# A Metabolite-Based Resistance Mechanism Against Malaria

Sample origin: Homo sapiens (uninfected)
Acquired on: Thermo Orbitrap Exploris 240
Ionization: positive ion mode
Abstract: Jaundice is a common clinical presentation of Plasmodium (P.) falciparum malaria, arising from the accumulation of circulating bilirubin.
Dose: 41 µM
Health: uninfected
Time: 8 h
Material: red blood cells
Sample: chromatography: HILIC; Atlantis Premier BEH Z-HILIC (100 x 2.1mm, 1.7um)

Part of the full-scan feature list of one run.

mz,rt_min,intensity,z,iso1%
160.128,4.08,1.3e5,-,-
174.149,4.09,9.3e4,-,-
75.055,4.09,6.9e4,-,-
160.136,4.11,1.6e5,1,20
281.149,4.11,1.0e5,-,-
160.128,4.12,1.5e5,-,-
160.137,4.12,1.5e5,-,-
161.130,4.12,7.2e4,-,-
246.133,4.12,6.2e4,-,-
137.046,4.14,4.0e5,-,-
101.059,4.14,2.8e5,-,-
654.131,4.14,7.2e4,1,37
269.088,4.15,4.2e5,1,12
273.138,4.15,1.6e5,1,19
152.118,4.15,1.0e5,-,-
287.154,4.15,9.0e4,-,-
259.123,4.15,7.7e4,-,-
388.316,4.15,6.3e4,-,-
107.967,4.15,5.7e4,-,-
206.121,4.17,1.3e5,1,13
313.125,4.17,7.8e4,-,-
272.233,4.17,4.7e4,-,-
374.301,4.19,2.7e5,1,18
307.043,4.19,1.7e5,1,13
375.321,4.19,1.4e5,1,26
201.975,4.19,1.2e5,-,-
393.339,4.19,1.2e5,1,20
651.145,4.19,8.5e4,1,42
127.072,4.19,6.5e4,-,-
123.941,4.19,6.1e4,-,-
118.086,4.20,2.7e5,-,-
202.973,4.20,6.8e4,-,-
203.971,4.20,4.8e4,-,-
291.070,4.22,1.9e5,-,-
77.073,4.23,6.4e4,-,-
160.129,4.25,1.6e5,-,-
111.091,4.28,2.2e5,-,-
83.060,4.29,2.3e5,-,-
194.117,4.45,1.8e5,-,-
237.046,4.49,7.5e4,-,-
111.091,4.51,2.3e5,-,-
184.108,4.51,9.6e4,-,-
115.086,4.51,4.2e4,-,-
365.127,4.53,1.4e5,-,-
111.055,4.53,4.8e4,-,-
72.081,4.54,1.1e5,-,-
91.094,4.54,5.9e4,-,-
184.985,4.56,2.4e5,-,-
173.109,4.56,4.3e4,-,-
172.133,4.57,2.2e5,-,-
158.154,4.59,4.6e4,-,-
111.091,4.60,2.2e5,-,-
260.124,4.60,1.2e5,-,-
100.112,4.60,1.1e5,-,-
195.122,4.62,4.4e5,-,-
707.490,4.63,9.3e4,1,49
363.148,4.65,4.2e4,-,-
268.072,4.66,7.8e4,-,-
118.086,4.68,3.0e5,1,7
706.218,4.68,5.2e4,-,-
111.091,4.69,2.5e5,-,-
194.117,4.69,1.6e5,-,-
198.160,4.69,6.2e4,-,-
284.046,4.71,7.9e4,-,-
171.149,4.74,3.0e5,-,-
341.243,4.74,5.7e4,-,-
174.038,4.77,4.2e5,-,-
171.103,4.77,2.8e5,-,-
83.060,4.77,2.5e5,-,-
205.120,4.79,2.2e5,-,-
788.277,4.79,6.8e4,-,-
125.097,4.79,5.0e4,-,-
501.362,4.79,4.9e4,-,-
495.342,4.80,9.9e4,-,-
146.980,4.80,8.1e4,-,-
367.143,4.80,7.0e4,-,-
783.260,4.80,4.9e4,-,-
281.149,4.82,2.3e5,1,20
558.201,4.82,7.6e4,-,-
103.054,4.82,7.2e4,-,-
343.295,4.82,4.3e4,-,-
60.044,4.83,5.3e5,-,-
302.116,4.83,3.7e5,1,19
166.081,4.83,1.6e5,-,-
174.038,4.85,5.3e5,-,-
200.128,4.85,4.8e5,-,-
173.109,4.85,4.3e5,-,-
120.102,4.85,1.0e5,-,-
387.084,4.85,5.7e4,-,-
232.063,4.85,4.2e4,-,-
79.021,4.86,4.9e5,-,-
166.088,4.86,3.6e5,1,14
172.133,4.86,3.2e5,-,-
228.195,4.86,2.5e5,-,-
172.108,4.86,2.1e5,-,-
196.094,4.86,1.4e5,-,-
166.082,4.86,1.4e5,-,-
336.169,4.86,1.2e5,-,-
542.206,4.86,7.6e4,-,-
172.101,4.86,6.3e4,-,-
350.326,4.86,6.3e4,-,-
100.112,4.88,1.1e5,-,-
260.106,4.88,9.4e4,-,-
155.080,4.88,8.3e4,-,-
212.106,4.88,6.0e4,-,-
190.143,4.88,5.8e4,-,-
79.021,4.89,5.0e5,-,-
171.103,4.89,4.4e5,-,-
149.059,4.89,1.8e5,-,-
132.097,4.89,1.7e5,-,-
190.086,4.89,8.2e4,-,-
174.110,4.89,7.9e4,-,-
210.050,4.89,7.2e4,-,-
125.097,4.89,6.1e4,-,-
388.082,4.89,5.1e4,-,-
277.104,4.89,5.0e4,-,-
60.044,4.91,5.3e5,-,-
76.039,4.91,3.7e5,-,-
137.071,4.91,3.6e5,-,-
781.254,4.91,3.1e5,1,62
173.103,4.91,5.9e4,-,-
350.185,4.91,5.9e4,-,-
269.009,4.91,5.7e4,-,-
226.024,4.91,4.8e4,-,-
294.128,4.91,4.8e4,-,-
171.149,4.93,3.7e5,1,17
131.049,4.93,9.7e4,-,-
167.083,4.93,9.7e4,-,-
139.122,4.93,6.2e4,-,-
409.066,4.93,6.1e4,-,-
156.113,4.93,5.8e4,-,-
148.097,4.93,5.7e4,-,-
353.100,4.93,4.8e4,-,-
170.117,4.94,1.5e5,-,-
787.274,4.94,1.5e5,-,-
224.128,4.94,1.3e5,-,-
133.099,4.94,1.1e5,-,-
139.050,4.94,5.4e4,-,-
410.064,4.94,4.6e4,-,-
415.086,4.94,4.5e4,-,-
204.151,4.96,7.6e4,-,-
244.190,4.96,6.6e4,-,-
276.101,4.96,5.4e4,-,-
216.070,4.96,4.3e4,-,-
204.138,4.97,2.3e5,-,-
85.028,4.97,2.2e5,-,-
660.213,4.97,5.5e4,-,-
174.131,4.97,5.3e4,-,-
100.112,4.99,1.1e5,-,-
615.183,4.99,6.0e4,-,-
706.218,4.99,5.4e4,-,-
182.129,5.00,9.1e4,-,-
162.112,5.00,8.8e4,-,-
155.106,5.00,5.1e4,-,-
680.479,5.02,1.0e5,-,-
102.090,5.02,7.8e4,-,-
212.164,5.02,5.1e4,-,-
232.129,5.02,4.3e4,-,-
279.093,5.02,4.2e4,-,-
60.044,5.03,4.7e5,-,-
166.134,5.03,5.7e4,-,-
368.219,5.03,5.2e4,-,-
102.090,5.03,4.6e4,-,-
206.122,5.03,4.5e4,-,-
204.082,5.05,1.8e5,-,-
204.144,5.05,8.3e4,-,-
298.273,5.05,5.4e4,-,-
133.103,5.05,5.2e4,-,-
145.049,5.07,2.4e5,-,-
90.055,5.07,2.1e5,-,-
619.162,5.07,1.6e5,-,-
151.096,5.07,8.2e4,-,-
769.251,5.07,5.9e4,-,-
657.202,5.07,5.5e4,-,-
352.320,5.07,4.9e4,-,-
60.044,5.08,5.3e5,-,-
158.117,5.08,5.1e5,1,11
85.028,5.08,3.2e5,-,-
407.238,5.08,2.9e5,1,20
461.358,5.08,2.6e5,1,26
85.028,5.08,2.0e5,-,-
133.099,5.08,1.8e5,-,-
85.027,5.08,1.5e5,-,-
100.112,5.08,9.3e4,-,-
754.287,5.08,9.0e4,-,-
132.095,5.08,7.9e4,-,-
132.109,5.08,7.5e4,-,-
184.144,5.08,7.4e4,-,-
795.550,5.08,5.4e4,-,-
132.081,5.08,5.2e4,-,-
819.290,5.08,4.6e4,-,-
748.273,5.10,3.2e5,1,30
243.170,5.10,1.3e5,-,-
133.108,5.10,1.2e5,-,-
794.546,5.10,6.4e4,-,-
176.065,5.10,6.2e4,-,-
111.055,5.10,6.0e4,-,-
200.164,5.10,5.5e4,-,-
229.199,5.10,5.5e4,-,-
341.098,5.10,5.4e4,-,-
